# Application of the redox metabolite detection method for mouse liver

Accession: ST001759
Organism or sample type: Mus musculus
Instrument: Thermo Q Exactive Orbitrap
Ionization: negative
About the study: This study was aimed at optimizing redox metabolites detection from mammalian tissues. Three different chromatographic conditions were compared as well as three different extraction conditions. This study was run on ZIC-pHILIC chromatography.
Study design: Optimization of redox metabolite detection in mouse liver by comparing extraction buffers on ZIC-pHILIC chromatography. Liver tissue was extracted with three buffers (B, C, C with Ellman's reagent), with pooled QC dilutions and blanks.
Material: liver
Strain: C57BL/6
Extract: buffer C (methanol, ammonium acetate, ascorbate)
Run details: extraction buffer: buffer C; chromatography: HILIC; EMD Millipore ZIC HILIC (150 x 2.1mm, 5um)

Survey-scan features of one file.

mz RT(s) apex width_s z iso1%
222.915 426 4.2e4 20 - -
310.878 426 2.6e4 21 - -
139.077 426 2.2e4 8 - -
303.165 426 2.2e4 8 - -
182.010 426 2.1e4 18 - -
156.943 427 5.5e4 5 - -
159.030 427 5.0e4 20 - -
151.077 427 2.6e4 60 - -
141.019 427 2.6e4 44 - -
388.062 427 2.6e4 13 - -
142.051 427 2.2e4 38 - -
162.961 429 8.0e4 54 - -
159.066 429 6.2e4 21 - -
140.035 429 2.4e4 35 - -
233.191 429 2.1e4 17 - -
260.929 429 2.1e4 18 - -
172.958 430 1.8e5 63 - -
204.913 430 6.7e4 62 - -
258.921 430 4.9e4 60 - -
283.088 430 2.3e4 14 - -
180.958 430 2.2e4 6 - -
280.903 430 2.2e4 7 - -
254.034 432 8.4e4 33 - -
140.978 432 8.0e4 89 - -
828.118 432 4.1e4 12 - -
274.130 432 3.6e4 12 - -
334.896 432 3.2e4 6 - -
304.067 432 2.3e4 15 - -
255.089 433 2.7e4 11 - -
282.084 433 1.7e5 17 - -
156.943 433 6.4e4 18 - -
154.947 433 6.3e4 50 - -
116.080 433 3.2e4 47 - -
149.995 433 3.0e4 65 - -
194.940 433 2.7e4 24 - -
167.038 433 2.7e4 38 - -
850.101 433 2.5e4 9 - -
149.061 433 2.3e4 17 - -
170.997 433 2.3e4 21 - -
87.131 433 2.3e4 17 - -
806.136 435 1.1e5 15 - -
219.099 435 3.8e4 26 - -
94.993 435 3.4e4 101 - -
225.099 435 2.8e4 6 - -
299.044 435 2.4e4 15 - -
207.139 435 2.4e4 17 - -
410.564 436 6.2e4 15 2 41
170.046 436 4.3e4 18 - -
145.062 436 3.0e4 26 - -
105.056 436 2.4e4 38 - -
281.014 436 2.1e4 14 - -
208.993 436 2.1e4 14 - -
175.025 438 6.1e4 51 - -
184.968 438 3.6e4 65 - -
807.139 438 3.2e4 12 - -
166.041 438 3.1e4 12 - -
144.976 438 2.4e4 21 - -
72.993 438 2.3e4 27 - -
92.025 438 2.1e4 20 - -
267.073 439 4.0e4 3 - -
455.097 439 2.6e4 12 - -
330.047 439 2.1e4 7 - -
86.000 439 1.5e5 8 - -
88.004 439 1.5e5 44 - -
302.055 439 7.4e4 16 - -
394.965 439 3.7e4 5 - -
160.062 439 3.0e4 42 - -
163.908 439 2.9e4 15 - -
822.139 439 2.8e4 15 - -
294.135 439 2.5e4 15 - -
279.036 439 2.5e4 8 - -
289.037 439 2.4e4 5 - -
219.032 439 2.4e4 12 - -
228.013 439 2.3e4 13 - -
74.994 439 2.1e4 20 - -
254.698 440 6.3e4 17 - -
371.095 440 2.2e4 15 - -
179.056 441 1.1e5 21 - -
297.047 442 1.4e5 192 - -
164.058 442 6.1e4 17 - -
240.110 442 3.5e4 17 - -
221.182 442 2.9e4 8 - -
223.134 442 2.7e4 8 - -
126.020 442 2.3e4 21 - -
96.977 444 8.3e4 9 - -
451.042 444 6.7e4 15 - -
255.110 444 6.0e4 27 1 16
120.070 444 4.5e4 20 - -
134.047 445 1.2e5 24 - -
608.079 445 5.2e4 15 - -
207.034 445 4.7e4 21 - -
93.019 445 2.7e4 9 - -
300.040 447 8.4e4 44 - -
162.041 447 4.9e4 23 - -
149.046 447 4.6e4 21 - -
278.088 447 2.8e4 15 - -
299.044 447 2.7e4 3 - -
168.078 447 2.6e4 17 - -
354.083 447 2.1e4 11 - -
292.544 448 1.9e5 14 - -
88.040 448 1.2e5 21 - -
587.100 448 9.4e4 15 1 21
242.041 448 7.3e4 20 - -
115.059 448 7.1e4 18 - -
308.013 448 3.7e4 18 - -
275.013 448 3.6e4 4 - -
155.072 448 3.4e4 159 - -
131.046 448 3.2e4 17 - -
172.025 448 3.1e4 36 - -
212.075 448 2.7e4 24 - -
171.030 448 2.6e4 20 - -
189.052 448 2.4e4 15 - -
259.130 448 2.3e4 12 - -
244.986 448 2.2e4 5 - -
145.087 448 2.1e4 17 - -
202.049 450 1.9e5 17 - -
190.094 450 9.8e4 18 - -
267.109 450 6.4e4 15 - -
293.046 450 3.9e4 13 - -
86.025 450 3.5e4 38 - -
383.123 450 2.9e4 8 - -
127.999 450 2.4e4 41 - -
305.051 451 8.1e4 18 - -
393.092 451 7.3e4 14 1 24
191.039 451 6.5e4 26 - -
187.109 451 5.3e4 15 - -
163.040 451 2.8e4 24 - -
144.030 451 2.8e4 23 - -
125.061 451 2.7e4 39 - -
364.053 451 2.6e4 21 - -
496.094 451 2.5e4 13 - -
133.066 451 2.4e4 20 - -
72.993 451 2.3e4 20 - -
475.096 452 2.1e4 13 - -
261.062 453 9.5e4 18 - -
268.050 453 4.9e4 14 - -
382.063 453 4.7e4 14 - -
351.074 453 3.6e4 12 - -
232.925 453 3.2e4 30 - -
257.961 453 3.2e4 6 - -
372.971 453 2.5e4 17 - -
233.191 453 2.1e4 12 - -
403.061 454 1.2e5 16 - -
222.765 454 3.2e4 10 - -
252.935 454 3.1e4 14 - -
169.850 454 2.9e4 11 - -
216.099 456 1.8e5 18 - -
151.997 456 1.5e5 23 - -
191.989 456 4.9e4 23 - -
131.018 456 4.7e4 21 - -
162.961 456 4.4e4 12 - -
157.051 456 3.0e4 56 - -
326.983 456 2.9e4 15 - -
417.146 456 2.6e4 15 - -
254.933 456 2.5e4 12 - -
257.987 456 2.4e4 6 - -
294.009 456 2.3e4 9 - -
167.852 456 2.2e4 6 - -
221.118 456 2.1e4 5 - -
80.965 457 1.2e5 191 - -
96.977 457 1.0e5 17 - -
92.022 457 5.6e4 138 - -
259.046 457 2.7e4 15 - -
366.105 457 2.7e4 9 - -
297.954 457 2.6e4 23 - -
94.030 457 2.3e4 8 - -
213.016 457 2.2e4 17 - -
227.129 457 2.1e4 12 - -
213.971 457 2.1e4 23 - -
416.143 459 1.3e5 32 - -
156.943 459 5.5e4 18 - -
305.001 459 4.1e4 17 - -
199.098 459 3.3e4 140 - -
164.981 459 2.6e4 18 - -
287.052 460 4.3e4 19 - -
175.073 460 3.6e4 30 - -
386.035 460 3.4e4 16 - -
159.103 460 2.8e4 15 - -
135.945 460 2.5e4 17 - -
187.061 460 2.2e4 29 - -
123.902 462 1.2e5 60 - -
80.917 462 7.4e4 21 - -
78.919 462 7.1e4 21 - -
178.815 462 4.5e4 20 - -
359.024 462 4.3e4 14 - -
220.083 462 3.1e4 15 - -
342.007 462 3.0e4 3 - -
124.988 462 2.4e4 27 - -
176.817 462 2.4e4 21 - -
248.002 463 3.9e4 6 - -
189.003 463 1.5e5 21 - -
394.965 463 4.1e4 5 - -
93.019 463 3.6e4 21 - -
163.017 463 2.8e4 6 - -
163.908 463 2.7e4 11 - -
580.175 465 2.8e4 23 - -
174.013 465 1.1e5 36 - -
376.050 465 6.4e4 12 - -
380.047 465 4.7e4 12 - -
185.007 465 3.9e4 21 - -
